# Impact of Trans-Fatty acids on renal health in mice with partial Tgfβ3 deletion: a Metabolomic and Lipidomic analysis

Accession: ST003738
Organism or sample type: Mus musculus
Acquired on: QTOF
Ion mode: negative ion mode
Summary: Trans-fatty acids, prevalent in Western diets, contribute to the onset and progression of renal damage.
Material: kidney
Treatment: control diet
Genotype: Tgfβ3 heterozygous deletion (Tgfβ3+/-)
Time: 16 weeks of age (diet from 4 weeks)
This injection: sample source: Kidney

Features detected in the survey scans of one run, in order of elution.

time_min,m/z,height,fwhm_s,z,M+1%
14.61,941.523,1.1e3,20,-,-
14.61,1051.509,1.0e3,54,-,-
14.61,1015.536,9.1e2,10,-,-
14.65,1014.039,1.7e3,13,2,119
14.65,965.547,1.2e3,31,-,-
14.65,1038.478,1.0e3,29,-,-
14.66,976.504,2.1e3,33,-,-
14.66,988.546,1.4e3,50,-,-
14.66,818.545,1.0e3,35,-,-
14.68,982.521,3.2e3,54,1,68
14.68,248.964,1.3e3,19,-,-
14.68,226.027,9.7e2,62,-,-
14.71,810.531,1.7e3,11,-,-
14.71,909.519,1.3e3,29,-,-
14.71,728.523,1.3e3,14,-,-
14.71,818.067,1.1e3,37,-,-
14.73,950.477,1.5e3,14,1,65
14.73,876.480,1.2e3,18,-,-
14.75,882.488,3.5e3,16,1,56
14.75,897.565,3.1e3,30,1,44
14.75,891.436,1.7e3,16,-,-
14.75,798.561,1.1e3,40,-,-
14.75,1032.535,9.2e2,24,-,-
14.76,892.441,2.0e3,13,1,46
14.76,149.907,9.5e2,52,-,-
14.76,68.996,9.4e2,103,-,-
14.78,328.956,1.1e3,32,-,-
14.78,225.007,1.1e3,16,-,-
14.78,894.472,9.7e2,13,-,-
14.78,176.950,9.5e2,52,-,-
14.78,964.134,9.3e2,94,-,-
14.80,960.429,9.4e2,13,-,-
14.81,964.548,2.1e3,27,-,-
14.81,864.573,1.8e3,23,1,62
14.81,758.498,1.3e3,69,-,-
14.81,1005.524,9.8e2,36,-,-
14.83,1004.044,1.8e3,10,2,108
14.83,967.104,1.3e3,99,-,-
14.83,128.877,1.0e3,26,-,-
14.85,968.102,1.3e3,90,-,-
14.85,963.139,1.3e3,98,-,-
14.85,130.944,1.0e3,17,-,-
14.86,804.478,1.4e3,44,-,-
14.86,884.495,1.1e3,16,-,-
14.86,893.547,1.1e3,33,-,-
14.88,926.483,2.4e3,17,1,53
14.88,820.507,1.4e3,16,-,-
14.88,920.468,1.1e3,12,-,-
14.90,352.860,1.0e3,26,-,-
14.91,816.573,2.5e3,23,1,65
14.91,868.441,2.5e3,15,1,45
14.91,867.437,2.4e3,15,-,-
14.91,852.482,1.8e3,15,1,69
14.91,303.233,1.0e3,17,-,-
14.93,841.579,1.5e3,31,-,-
14.93,935.429,1.0e3,13,-,-
14.93,994.479,9.5e2,40,-,-
14.98,1012.042,9.8e2,9,2,112
15.00,786.562,1.4e3,26,-,-
15.01,1013.529,1.9e3,35,-,-
15.01,1041.546,1.3e3,27,-,-
15.01,922.546,9.1e2,20,-,-
15.03,795.542,2.5e3,27,1,73
15.03,966.538,1.8e3,40,1,85
15.03,984.528,1.0e3,41,-,-
15.05,777.562,2.5e3,24,-,-
15.05,1018.495,9.7e2,30,-,-
15.05,980.129,9.6e2,62,-,-
15.08,1040.539,2.0e3,32,-,-
15.08,700.524,1.9e3,26,1,44
15.08,977.528,1.8e3,26,1,59
15.08,934.530,1.6e3,38,-,-
15.08,726.531,9.4e2,19,-,-
15.08,1131.472,8.9e2,14,-,-
15.10,751.458,2.7e3,16,1,43
15.10,725.459,1.9e3,18,1,57
15.10,950.556,1.1e3,30,-,-
15.10,352.857,1.1e3,22,-,-
15.10,760.353,1.0e3,15,-,-
15.10,777.605,9.0e2,17,-,-
15.11,794.549,2.3e3,38,-,-
15.11,950.504,1.4e3,35,-,-
15.11,816.613,1.2e3,13,-,-
15.11,857.552,1.1e3,21,-,-
15.11,1023.507,9.6e2,14,-,-
15.13,745.555,2.5e3,45,-,-
15.13,863.554,2.2e3,20,-,-
15.13,780.410,1.7e3,18,1,46
15.13,1002.518,1.3e3,38,-,-
15.13,1035.528,9.0e2,16,-,-
15.15,981.522,2.2e3,31,-,-
15.15,770.382,2.0e3,19,1,49
15.15,1008.536,1.9e3,36,1,83
15.15,159.893,9.7e2,10,-,-
15.16,846.436,1.0e3,48,-,-
15.20,856.553,2.1e3,16,-,-
15.20,984.469,1.4e3,25,-,-
15.20,225.007,1.2e3,38,-,-
15.20,951.506,1.0e3,50,-,-
15.23,918.458,1.5e3,16,1,46
15.23,1015.512,1.3e3,28,-,-
15.23,1004.687,9.7e2,12,-,-
15.25,1022.529,2.3e3,19,-,-
15.25,917.452,1.3e3,16,-,-
15.25,842.524,1.3e3,20,-,-
15.25,1052.460,1.2e3,23,1,93
15.25,882.608,1.1e3,36,-,-
15.25,1090.508,1.0e3,19,-,-
15.26,610.541,3.2e3,12,1,41
15.26,908.506,2.9e3,21,-,-
15.26,1016.503,1.2e3,44,1,62
15.26,1030.476,1.1e3,21,1,73
15.28,985.472,1.9e3,20,1,66
15.28,1140.761,1.9e3,13,1,65
15.28,1120.445,9.7e2,22,1,96
15.30,1021.522,3.3e3,22,-,-
15.30,801.612,3.0e3,27,1,64
15.30,1089.508,1.4e3,22,-,-
15.30,1023.523,1.0e3,23,-,-
15.31,1004.545,3.1e3,14,2,61
15.31,889.554,2.1e3,33,-,-
15.31,166.866,9.1e2,18,-,-
15.31,1022.056,9.0e2,11,-,-
15.35,834.572,2.8e3,14,1,57
15.35,1027.050,1.5e3,12,2,104
15.35,986.476,1.1e3,54,-,-
15.35,255.232,9.1e2,21,-,-
15.36,248.965,9.9e2,25,-,-
15.38,1004.045,2.9e3,14,-,-
15.38,948.569,9.1e2,22,-,-
15.38,146.956,8.9e2,11,-,-
15.40,884.504,2.0e3,20,-,-
15.40,166.994,9.4e2,9,-,-
15.41,952.502,1.3e3,43,-,-
15.41,894.459,1.0e3,12,-,-
15.43,376.928,9.7e2,105,-,-
15.45,674.512,2.9e3,13,1,48
15.45,1030.704,2.5e3,11,1,53
15.45,159.982,1.1e3,53,-,-
15.45,90.904,9.1e2,12,-,-
15.46,132.867,1.1e3,66,-,-
15.46,821.637,9.9e2,11,-,-
15.46,920.554,9.6e2,12,-,-
15.48,926.512,3.3e3,14,1,57
15.48,936.468,1.9e3,12,1,52
15.50,920.488,1.3e3,21,1,73
15.50,160.893,1.0e3,32,-,-
15.50,1166.776,1.0e3,8,-,-
15.50,447.977,9.9e2,16,-,-
15.51,935.461,1.6e3,15,-,-
15.51,994.499,1.4e3,13,1,72
15.51,890.467,1.1e3,11,-,-
15.51,998.551,1.0e3,6,-,-
15.51,176.950,9.7e2,29,-,-
15.51,946.499,9.3e2,23,-,-
15.51,988.478,9.1e2,26,-,-
15.53,1014.057,1.7e3,7,2,137
15.53,821.558,1.1e3,102,-,-
15.53,1037.060,1.0e3,7,2,116
15.53,676.526,9.1e2,9,-,-
15.53,130.944,8.9e2,23,-,-
15.55,878.515,2.5e3,17,-,-
15.55,930.580,1.7e3,21,1,80
15.55,1004.455,9.3e2,11,-,-
15.56,925.513,9.2e2,16,-,-
15.56,827.625,8.8e2,19,-,-
15.58,872.494,1.0e3,16,-,-
15.60,727.458,2.2e3,19,-,-
15.60,879.516,1.1e3,14,-,-
15.61,701.459,2.2e3,18,1,42
15.61,887.474,1.3e3,7,1,90
15.63,900.518,1.9e3,11,-,-
15.63,736.354,1.4e3,21,1,56
15.63,988.692,1.4e3,16,-,-
15.63,984.460,1.1e3,20,-,-
15.63,1170.770,9.0e2,9,1,69
15.65,864.512,3.3e3,19,1,55
15.65,979.450,3.1e3,19,-,-
15.65,866.464,2.8e3,17,1,65
15.65,851.515,2.2e3,15,1,47
15.65,948.508,2.2e3,16,1,60
15.65,880.520,2.1e3,20,-,-
15.65,1048.442,2.0e3,21,1,52
15.65,953.473,1.7e3,14,-,-
15.65,1025.453,1.6e3,22,1,67
15.65,916.468,1.6e3,16,1,60
15.65,929.512,1.5e3,17,-,-
15.65,373.045,1.3e3,164,-,-
15.65,283.264,1.1e3,44,-,-
15.65,1100.458,9.5e2,26,1,69
15.65,742.431,9.1e2,11,-,-
15.66,954.478,1.6e3,15,-,-
15.66,943.490,1.4e3,16,1,67
15.66,928.514,1.3e3,19,-,-
15.66,972.532,1.3e3,33,-,-
15.66,876.507,1.0e3,45,-,-
15.66,909.467,9.3e2,12,-,-
15.66,910.472,9.1e2,13,-,-
15.68,964.483,3.6e3,19,1,57
15.68,746.383,2.9e3,17,1,46
15.68,914.533,2.4e3,23,-,-
15.68,303.233,2.1e3,19,-,-
15.68,1039.491,1.3e3,36,-,-
15.68,728.461,1.2e3,18,-,-
15.68,989.696,9.7e2,11,-,-
15.70,971.505,3.0e3,21,-,-
15.70,756.411,1.8e3,17,1,49
15.70,898.493,1.8e3,16,-,-
15.70,824.498,1.8e3,20,1,55
15.70,881.522,1.5e3,22,-,-
15.70,918.474,1.2e3,22,-,-
15.70,901.519,1.1e3,12,-,-
15.70,948.580,9.4e2,24,-,-
15.71,313.078,2.1e3,251,1,27
15.71,1032.473,1.7e3,30,1,66
15.71,1093.441,1.1e3,24,-,-
15.71,542.965,9.8e2,37,-,-
15.73,1047.438,1.2e3,28,-,-
15.75,946.577,3.2e3,32,1,59
15.75,777.473,2.3e3,15,1,54
15.75,751.474,2.1e3,15,1,40
15.75,299.027,2.1e3,190,-,-
15.75,806.427,2.0e3,13,-,-
15.75,1038.487,1.8e3,29,-,-
15.75,786.370,1.6e3,17,1,51
15.75,865.596,1.3e3,25,-,-
15.75,74.991,1.1e3,22,-,-
15.75,524.970,9.0e2,55,-,-
15.75,800.955,9.0e2,103,-,-
15.76,240.061,2.5e3,188,-,-
15.78,796.398,2.3e3,16,1,53
15.78,1116.430,1.0e3,17,1,56
15.80,761.577,3.4e3,13,-,-
15.80,736.528,3.3e3,17,1,50
15.80,864.598,2.9e3,42,-,-
15.80,297.047,2.0e3,229,1,32
15.80,807.430,1.2e3,12,-,-
15.80,792.448,1.1e3,9,-,-
15.83,221.025,8.9e2,57,-,-
15.85,833.593,3.0e3,37,-,-
15.85,762.572,2.4e3,15,1,34
15.85,310.967,9.4e2,8,-,-
15.85,956.962,9.0e2,36,-,-
15.86,966.563,2.8e3,36,1,58
15.86,150.010,1.2e3,123,-,-
15.86,877.589,1.0e3,52,-,-
15.88,831.950,1.4e3,289,-,-
15.88,1058.551,1.2e3,40,-,-
15.88,248.964,1.0e3,9,-,-
15.91,990.565,2.9e3,31,1,58
15.91,1014.709,2.3e3,15,1,61
15.91,902.599,1.5e3,18,1,52
15.91,771.568,1.0e3,30,-,-
15.93,956.552,1.9e3,25,1,49
15.93,968.555,1.2e3,70,-,-
15.93,1013.549,1.2e3,17,-,-
15.93,984.541,9.9e2,52,-,-
15.95,814.594,3.5e3,40,1,50
15.95,636.557,2.4e3,13,1,52
15.95,830.093,1.0e3,132,-,-
15.95,1009.539,9.1e2,18,-,-
15.96,845.561,9.1e2,32,-,-
15.98,871.573,9.4e2,39,-,-
15.98,882.568,9.1e2,18,-,-
15.98,941.539,8.9e2,42,-,-
16.00,955.550,3.4e3,25,-,-
16.00,900.568,1.7e3,43,-,-
16.00,1023.534,1.4e3,38,1,70
16.00,1031.533,1.1e3,40,-,-
16.01,979.130,1.7e3,106,1,60
16.01,816.549,1.3e3,23,-,-
16.01,905.111,9.8e2,55,-,-
16.03,969.101,9.4e2,24,-,-
16.03,198.966,9.3e2,28,-,-
16.05,962.142,1.2e3,123,-,-
16.06,755.077,1.2e3,220,-,-
16.06,896.603,9.6e2,15,-,-
16.08,134.988,2.9e3,112,-,-
16.08,930.648,1.3e3,13,-,-
16.10,682.055,9.1e2,13,-,-
16.11,795.569,1.4e3,33,-,-
16.11,963.143,9.8e2,123,1,82
16.11,328.956,9.1e2,15,-,-
16.13,718.538,2.2e3,16,1,48
16.13,856.511,1.5e3,52,1,66
16.13,1007.540,1.2e3,32,-,-
16.15,851.568,9.8e2,53,-,-
16.15,90.905,9.1e2,31,-,-
16.16,294.182,1.0e3,59,-,-
16.18,818.588,2.5e3,34,-,-
16.18,739.495,2.3e3,17,-,-
16.18,225.007,1.3e3,8,-,-
16.18,691.425,1.2e3,17,-,-
16.20,1028.057,1.9e3,15,2,127
16.20,725.480,1.7e3,17,1,63
16.20,241.058,1.4e3,261,-,-
16.20,907.582,1.4e3,67,-,-
16.20,701.476,1.2e3,16,1,51
16.20,720.427,9.6e2,16,-,-
16.21,728.477,2.8e3,17,1,37
16.21,1036.471,9.4e2,42,-,-
16.23,911.559,3.4e3,27,1,56
16.23,146.956,9.8e2,10,-,-
16.25,764.368,3.4e3,19,1,45
16.25,758.419,2.4e3,21,1,51
16.25,426.968,1.7e3,194,-,-
16.25,740.500,1.3e3,17,-,-
16.26,768.447,2.8e3,15,1,54
16.28,774.397,3.1e3,21,1,50
16.28,853.643,2.3e3,33,-,-
16.28,974.563,9.2e2,45,-,-
16.30,763.372,2.3e3,21,-,-
16.30,968.485,1.9e3,60,-,-
16.30,819.591,1.3e3,37,-,-
16.30,962.471,1.0e3,36,-,-
16.30,796.399,9.6e2,11,-,-
16.31,1023.438,1.1e3,65,-,-
16.31,176.951,1.1e3,109,-,-
16.33,1152.762,2.4e3,13,1,67
16.33,784.431,1.1e3,15,-,-
16.33,338.874,1.0e3,24,-,-
16.35,826.639,1.6e3,13,1,56
16.35,910.453,1.4e3,56,-,-
16.35,339.988,1.2e3,61,-,-
16.35,164.929,9.8e2,32,-,-
16.35,1106.754,9.0e2,10,-,-
16.36,842.670,1.5e3,11,1,53
16.36,888.673,1.3e3,14,-,-
16.36,90.998,1.2e3,14,-,-
16.36,731.957,9.9e2,92,-,-
16.38,955.452,1.4e3,68,-,-
16.38,972.498,1.2e3,16,-,-
16.38,1043.674,1.1e3,13,-,-
16.40,798.538,1.2e3,31,-,-
16.40,969.490,9.5e2,67,-,-
16.40,1032.718,9.4e2,6,-,-
16.41,860.541,2.4e3,16,1,63
16.41,864.579,1.8e3,13,-,-
16.43,1042.669,1.7e3,16,-,-
16.45,900.497,3.5e3,65,-,-
16.45,910.519,3.2e3,17,-,-
16.45,850.561,1.3e3,50,-,-
16.45,904.507,1.2e3,16,1,80
16.46,871.607,2.3e3,27,1,60
16.46,919.467,1.7e3,14,-,-
16.46,978.507,1.6e3,18,1,65
16.46,939.598,9.1e2,18,-,-
16.46,895.484,9.1e2,21,-,-
16.48,797.533,2.3e3,31,-,-
16.48,988.464,1.0e3,11,-,-
16.48,121.029,1.0e3,44,-,-
16.48,1046.493,9.1e2,13,-,-
16.50,920.472,1.6e3,14,1,48
16.50,352.858,1.3e3,40,-,-
16.51,846.666,3.5e3,12,1,50
16.51,787.532,3.4e3,68,-,-
16.51,901.501,1.8e3,60,-,-
16.51,967.553,1.0e3,38,-,-
16.51,376.928,9.0e2,37,-,-
16.53,844.546,1.7e3,28,-,-
16.53,926.573,1.6e3,45,-,-
16.53,270.972,1.5e3,124,-,-
16.53,1178.780,1.1e3,10,-,-
16.55,1026.126,9.1e2,12,1,65
16.56,730.574,1.3e3,31,-,-
16.56,848.539,9.3e2,5,-,-
16.58,224.965,2.0e3,77,-,-
16.58,852.655,1.8e3,10,-,-
16.58,795.545,1.3e3,15,-,-
16.58,900.574,9.4e2,20,-,-
16.58,948.497,9.4e2,22,-,-
16.58,928.526,9.2e2,15,-,-
16.60,746.562,2.6e3,19,1,56
16.60,895.472,1.8e3,16,-,-
16.60,956.454,8.9e2,43,-,-
16.61,813.543,3.0e3,127,-,-
16.61,874.578,2.5e3,35,1,48
16.61,954.507,1.9e3,17,-,-
16.61,896.474,1.9e3,18,-,-
16.61,737.556,1.6e3,26,1,56
16.61,871.568,1.2e3,13,-,-
16.61,964.462,1.1e3,21,-,-
16.63,695.546,1.0e3,39,-,-
16.63,1022.495,9.7e2,19,1,75
16.63,963.465,9.1e2,32,-,-
16.65,880.514,1.3e3,21,1,77
16.65,894.483,1.1e3,61,-,-
16.65,252.997,8.9e2,23,-,-
16.66,729.474,1.6e3,17,1,57
16.66,990.708,1.2e3,18,-,-
16.68,728.554,1.9e3,35,-,-
16.68,128.933,9.9e2,14,-,-
16.70,748.398,1.9e3,18,1,51
16.70,738.369,1.5e3,14,-,-
16.70,703.474,1.4e3,18,-,-
16.70,90.998,1.1e3,21,-,-
16.70,740.368,1.1e3,14,-,-
16.70,897.478,9.8e2,12,-,-
16.70,1014.573,8.9e2,17,-,-
16.70,381.232,8.9e2,79,-,-
